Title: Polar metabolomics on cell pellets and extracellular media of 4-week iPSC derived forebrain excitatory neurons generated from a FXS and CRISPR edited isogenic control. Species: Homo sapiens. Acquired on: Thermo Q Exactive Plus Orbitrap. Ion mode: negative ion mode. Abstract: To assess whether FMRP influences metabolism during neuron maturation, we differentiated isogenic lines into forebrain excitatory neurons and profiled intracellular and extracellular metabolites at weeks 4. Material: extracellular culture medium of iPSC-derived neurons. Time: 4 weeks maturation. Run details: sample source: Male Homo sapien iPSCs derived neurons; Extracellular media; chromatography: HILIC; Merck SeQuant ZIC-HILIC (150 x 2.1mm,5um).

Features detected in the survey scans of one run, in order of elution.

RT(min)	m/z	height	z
0.74	119.035	7.4e4	-
0.74	109.003	6.6e4	-
0.74	124.014	6.3e4	-
0.74	112.003	5.9e4	-
0.74	121.003	5.5e4	-
0.76	127.075	5.3e4	-
0.79	206.163	5.7e4	-
0.81	215.068	5.9e4	-
0.83	148.070	7.1e4	-
0.83	246.100	6.6e4	-
0.83	92.013	6.0e4	-
0.83	106.980	5.5e4	-
0.88	122.975	6.8e4	-
0.93	106.048	1.1e5	-
0.96	117.928	1.4e5	-
0.96	126.904	7.1e4	-
0.96	158.126	5.9e4	-
0.96	141.091	5.7e4	-
0.98	106.044	7.0e4	-
0.98	214.109	6.1e4	-
0.98	112.003	5.9e4	-
0.98	189.089	5.3e4	-
1.00	144.066	6.8e4	-
1.00	178.073	6.7e4	-
1.08	120.032	5.3e4	-
1.10	106.043	8.1e4	-
1.10	168.049	6.2e4	-
1.10	194.057	6.2e4	-
1.10	126.066	5.4e4	-
1.13	188.939	5.7e4	-
1.15	146.046	8.0e4	-
1.15	182.056	6.5e4	-
1.15	148.070	5.7e4	-
1.17	227.107	7.3e4	-
1.22	100.998	1.3e5	-
1.22	124.014	5.8e4	-
1.22	136.990	5.6e4	-
1.22	139.975	5.3e4	-
1.25	76.003	2.9e5	-
1.25	117.020	1.9e5	-
1.25	168.041	6.7e4	-
1.25	148.070	6.4e4	-
1.25	83.032	6.3e4	-
1.25	180.041	6.0e4	-
1.25	206.163	5.6e4	-
1.25	163.050	5.3e4	-
1.27	243.100	1.5e5	-
1.27	229.084	1.3e5	-
1.27	224.094	1.2e5	-
1.27	123.030	1.0e5	-
1.27	212.057	9.1e4	-
1.27	253.085	8.8e4	-
1.27	92.013	7.4e4	-
1.27	217.084	6.8e4	-
1.27	222.078	6.8e4	-
1.27	176.093	6.4e4	-
1.27	195.067	6.1e4	-
1.27	192.089	5.9e4	-
1.27	270.111	5.8e4	-
1.27	186.041	5.6e4	-
1.27	175.098	5.6e4	-
1.27	164.057	5.6e4	-
1.29	188.082	5.8e4	-
1.29	151.039	5.3e4	-
1.29	127.075	5.3e4	-
1.34	117.020	1.6e5	-
1.34	115.014	1.4e5	-
1.34	106.048	1.2e5	-
1.34	106.036	7.8e4	-
1.34	85.039	7.2e4	-
1.34	110.071	7.2e4	-
1.34	121.003	6.6e4	-
1.34	93.027	6.1e4	-
1.37	154.946	1.1e5	-
1.37	178.073	7.5e4	-
1.37	120.995	7.4e4	-
1.37	106.043	6.5e4	-
1.37	141.091	5.7e4	-
1.37	205.109	5.6e4	-
1.37	145.059	5.6e4	-
1.37	103.029	5.3e4	-
1.39	134.046	3.6e5	-
1.39	156.066	6.9e4	-
1.39	206.068	5.3e4	-
1.44	197.057	6.0e4	-
1.44	220.936	5.5e4	-
1.44	215.068	5.5e4	-
1.44	215.057	5.3e4	-
1.44	140.034	5.2e4	-
1.46	103.998	5.8e4	-
1.46	188.939	5.5e4	-
1.51	113.060	5.5e4	-
1.51	117.055	5.3e4	-
1.54	204.913	5.4e4	-
1.59	117.020	2.4e5	-
1.59	199.073	1.7e5	-
1.59	143.035	1.2e5	-
1.59	226.073	1.2e5	-
1.59	232.084	1.1e5	-
1.59	118.004	1.1e5	-
1.59	223.073	1.1e5	-
1.59	227.107	1.0e5	-
1.59	240.089	9.9e4	-
1.59	106.036	9.2e4	-
1.59	134.054	8.3e4	-
1.59	119.035	7.8e4	-
1.59	188.082	6.6e4	-
1.59	181.051	6.5e4	-
1.59	163.070	6.2e4	-
1.59	199.081	6.1e4	-
1.59	92.013	6.0e4	-
1.59	186.067	5.8e4	-
1.59	229.073	5.6e4	-
1.59	227.068	5.6e4	-
1.59	245.079	5.4e4	-
1.59	205.092	5.3e4	-
1.61	239.105	1.9e5	-
1.61	172.051	1.3e5	-
1.61	217.073	1.0e5	-
1.61	212.057	9.4e4	-
1.61	266.116	8.1e4	-
1.61	160.070	7.9e4	-
1.61	217.084	7.7e4	-
1.61	282.111	7.5e4	-
1.61	192.077	7.5e4	-
1.61	197.058	7.2e4	-
1.61	180.041	6.8e4	-
1.61	170.072	6.7e4	-
1.61	124.014	6.6e4	-
1.61	231.100	6.6e4	-
1.61	199.098	6.6e4	-
1.61	238.085	6.4e4	-
1.61	271.095	6.1e4	-
1.61	139.014	5.9e4	-
1.61	174.041	5.7e4	-
1.61	176.065	5.7e4	-
1.61	182.056	5.5e4	-
1.61	143.082	5.4e4	-
1.61	145.059	5.4e4	-
1.66	84.019	9.4e4	-
1.66	85.003	5.2e4	-
1.68	227.107	9.9e4	-
1.68	122.054	8.7e4	-
1.68	106.043	8.4e4	-
1.68	110.071	7.5e4	-
1.73	188.939	6.1e4	-
1.83	144.066	6.2e4	-
1.83	158.126	5.5e4	-
1.85	128.071	6.3e4	-
1.90	309.174	6.3e4	-
1.90	126.904	6.1e4	-
1.93	313.079	3.1e5	-
1.93	149.009	9.4e4	-
1.93	219.088	8.9e4	-
1.93	240.059	8.1e4	-
1.93	146.046	7.7e4	-
1.93	214.109	7.0e4	-
1.93	195.067	6.7e4	-
1.93	241.057	6.6e4	-
1.93	147.075	5.3e4	-
1.95	225.089	3.1e5	-
1.95	228.089	2.4e5	-
1.95	117.019	2.4e5	-
1.95	255.100	1.5e5	-
1.95	230.105	1.5e5	-
1.95	297.047	1.4e5	-
1.95	241.084	1.3e5	-
1.95	252.100	1.0e5	-
1.95	187.073	9.7e4	-
1.95	230.068	9.5e4	-
1.95	227.105	9.4e4	-
1.95	187.081	9.1e4	-
1.95	151.070	9.0e4	-
1.95	166.040	8.4e4	-
1.95	119.035	8.3e4	-
1.95	267.100	8.1e4	-
1.95	244.084	8.1e4	-
1.95	137.054	8.0e4	-
1.95	238.085	7.7e4	-
1.95	189.089	7.7e4	-
1.95	269.116	7.7e4	-
1.95	264.101	7.5e4	-
1.95	134.054	7.5e4	-
1.95	168.041	7.4e4	-
1.95	207.088	7.2e4	-
1.95	179.093	7.0e4	-
1.95	145.059	6.8e4	-
1.95	182.056	6.8e4	-
1.95	240.100	6.5e4	-
1.95	249.089	6.4e4	-
1.95	268.096	6.4e4	-
1.95	124.014	6.4e4	-
1.95	131.060	6.3e4	-
1.95	226.085	6.3e4	-
1.95	221.068	6.1e4	-
1.95	215.057	6.0e4	-
1.95	220.084	5.9e4	-
1.95	258.100	5.8e4	-
1.95	227.068	5.5e4	-
1.97	251.202	2.4e5	1
1.97	249.186	1.2e5	-
1.97	449.151	9.4e4	1
1.98	253.217	2.2e5	1
2.00	225.186	1.9e5	1
2.00	185.111	8.8e4	-
2.00	353.049	8.1e4	-
2.00	268.069	7.4e4	-
2.00	314.078	7.0e4	-
2.00	83.032	5.9e4	-
2.02	236.096	3.7e5	1
2.02	252.073	1.2e5	-
2.02	530.104	1.0e5	-
2.02	223.170	7.6e4	-
2.02	239.202	5.3e4	-
2.02	113.060	5.2e4	-
2.05	213.186	1.5e5	-
2.05	200.173	7.1e4	-
2.05	271.228	6.4e4	-
2.05	385.166	5.3e4	-
2.07	269.140	1.7e5	-
2.07	367.065	1.1e5	-
2.07	226.109	9.4e4	-
2.07	170.072	7.8e4	-
2.07	267.197	6.6e4	-
2.09	234.062	1.7e5	-
2.09	265.108	1.5e5	-
2.09	269.212	1.4e5	-
2.09	197.154	1.0e5	-
2.09	233.154	6.3e4	-
2.10	482.109	1.4e5	-
2.12	490.111	3.3e5	-
2.12	78.955	2.6e5	-
2.12	469.104	2.5e5	-
2.12	237.090	1.8e5	-
2.12	211.134	1.8e5	-
2.12	104.254	1.7e5	-
2.12	959.249	1.3e5	-
2.12	97.044	1.2e5	-
2.12	500.118	3.0e5	-
2.12	469.460	1.1e5	-
2.12	679.219	9.6e4	-
2.14	499.110	3.2e5	-
2.14	87.041	2.8e5	-
2.14	78.956	2.2e5	-
2.14	117.019	1.6e5	-
2.14	104.141	1.6e5	-
2.14	117.284	1.5e5	-
2.14	253.145	1.5e5	-
2.14	251.105	1.0e5	-
2.14	72.992	9.0e4	-
2.14	263.033	1.0e5	-
2.16	104.254	2.2e5	-
2.16	236.078	1.0e5	-
2.16	82.945	9.2e4	-
2.17	227.107	8.3e4	-
2.17	469.467	7.4e4	-
2.19	166.040	7.0e4	-
2.19	71.012	6.8e4	-
2.19	149.009	6.2e4	-
2.19	568.056	1.8e5	-
2.19	568.086	7.4e4	-
2.21	238.109	7.5e4	-
2.21	221.082	7.1e4	-
2.23	454.115	1.4e5	-
2.23	155.107	7.8e4	-
2.26	117.019	1.2e5	-
2.26	185.118	6.9e4	-
2.28	155.070	6.0e4	-
2.28	164.065	5.4e4	-
2.29	257.240	5.4e4	-
2.31	149.071	7.5e4	-
2.31	173.118	5.6e4	-
2.33	351.034	9.6e4	-
2.33	106.044	7.0e4	-
2.33	197.083	6.4e4	-
2.33	160.070	6.3e4	-
2.33	170.046	5.5e4	-
2.33	100.998	5.5e4	-
2.33	212.057	5.5e4	-
2.33	124.059	5.3e4	-
2.33	456.130	1.0e5	1
2.35	530.104	1.0e5	-
2.35	440.098	7.6e4	1
2.35	106.036	6.1e4	-
2.36	596.076	5.2e4	-
2.38	242.176	2.3e5	1
2.38	141.091	6.9e4	-
2.38	225.007	5.2e4	-
2.40	200.129	3.0e5	1
2.40	162.959	5.7e4	-
2.40	136.039	5.7e4	-
2.40	198.954	5.3e4	-
2.43	207.012	1.1e5	-
2.45	867.225	1.6e5	1
2.45	415.140	1.3e5	1
2.45	498.014	1.2e5	1
2.45	134.054	5.2e4	-
2.45	222.078	5.2e4	-
2.46	350.028	1.6e5	-
2.48	165.077	1.8e5	-
2.48	572.053	1.1e5	1
2.48	227.107	8.7e4	-
2.48	190.062	6.2e4	-
2.48	201.089	5.5e4	-
2.48	139.061	5.3e4	-
2.48	609.176	6.7e4	1
2.50	482.070	1.5e5	1
2.50	164.115	7.9e4	-
2.50	819.165	5.8e4	-
2.52	186.113	2.8e5	-
2.52	273.125	2.1e5	1
2.52	460.063	1.2e5	-
2.52	172.991	1.1e5	-
2.52	163.039	7.8e4	-
2.52	215.959	6.1e4	-
2.52	94.037	5.5e4	-
2.55	162.893	4.0e5	-
2.55	164.890	1.3e5	-
2.55	154.086	9.9e4	-
2.55	196.010	9.2e4	-
2.55	285.127	8.3e4	1
2.55	300.182	8.2e4	-
2.55	235.134	6.2e4	-
2.55	149.060	6.0e4	-
2.55	258.921	5.5e4	-
2.57	160.896	3.6e5	-
2.57	85.065	1.9e5	-
2.57	236.093	1.1e5	-
2.57	151.039	7.5e4	-
2.57	159.102	5.4e4	-
2.60	157.086	1.3e5	-
2.60	128.071	1.2e5	-
2.60	171.011	6.6e4	-
2.60	207.139	5.9e4	-
2.60	283.119	5.6e4	-
2.60	202.109	5.6e4	-
2.62	162.959	1.6e5	-
2.62	134.006	1.5e5	-
2.62	228.932	8.7e4	-
2.62	223.073	8.3e4	-
2.62	206.046	8.2e4	-
2.64	172.957	2.7e5	-
2.64	154.946	1.1e5	-
2.64	149.000	8.6e4	-
2.64	180.033	8.3e4	-
2.64	170.081	5.9e4	-
2.67	148.062	1.2e5	-
2.67	192.077	8.0e4	-
2.67	123.066	7.6e4	-
2.67	219.088	7.6e4	-
2.67	139.061	7.4e4	-
2.67	267.100	7.3e4	-
2.67	187.081	6.8e4	-
2.67	244.084	6.2e4	-
2.67	151.039	6.1e4	-
2.67	119.035	5.8e4	-
2.67	222.078	5.7e4	-
2.67	148.070	5.4e4	-
2.69	117.020	1.5e5	-
2.69	155.035	1.4e5	-
2.69	211.073	1.1e5	-
2.69	143.035	1.1e5	-
2.69	213.078	1.0e5	-
2.69	172.051	9.7e4	-
2.69	212.057	7.8e4	-
2.69	135.038	7.1e4	-
2.69	207.088	6.5e4	-
2.72	243.100	1.4e5	-
2.72	182.046	9.9e4	-
2.72	229.084	9.5e4	-
2.72	218.104	9.2e4	-
2.72	187.073	8.7e4	-
2.72	119.043	7.2e4	-
2.72	123.030	7.1e4	-
2.72	215.068	7.0e4	-
2.72	526.034	7.0e4	-
2.72	266.116	6.6e4	-
2.72	99.044	6.4e4	-
2.72	246.100	6.2e4	-
2.72	107.060	6.2e4	-
2.72	164.065	5.9e4	-
2.72	214.109	5.3e4	-
2.72	242.566	3.7e5	2
2.74	399.126	8.5e4	-
2.74	126.904	5.4e4	-
2.75	460.063	1.5e5	-
2.77	371.060	2.1e5	1
2.77	224.094	1.0e5	-
2.77	226.073	9.8e4	-
2.77	117.045	9.4e4	-
2.77	217.073	8.4e4	-
2.77	230.068	7.2e4	-
2.77	189.041	6.8e4	-
2.77	190.062	6.6e4	-
2.77	140.071	6.1e4	-
2.77	192.066	5.8e4	-
2.77	165.055	5.3e4	-
2.79	94.003	2.7e5	-
2.79	76.003	2.0e5	-
2.79	115.014	1.1e5	-
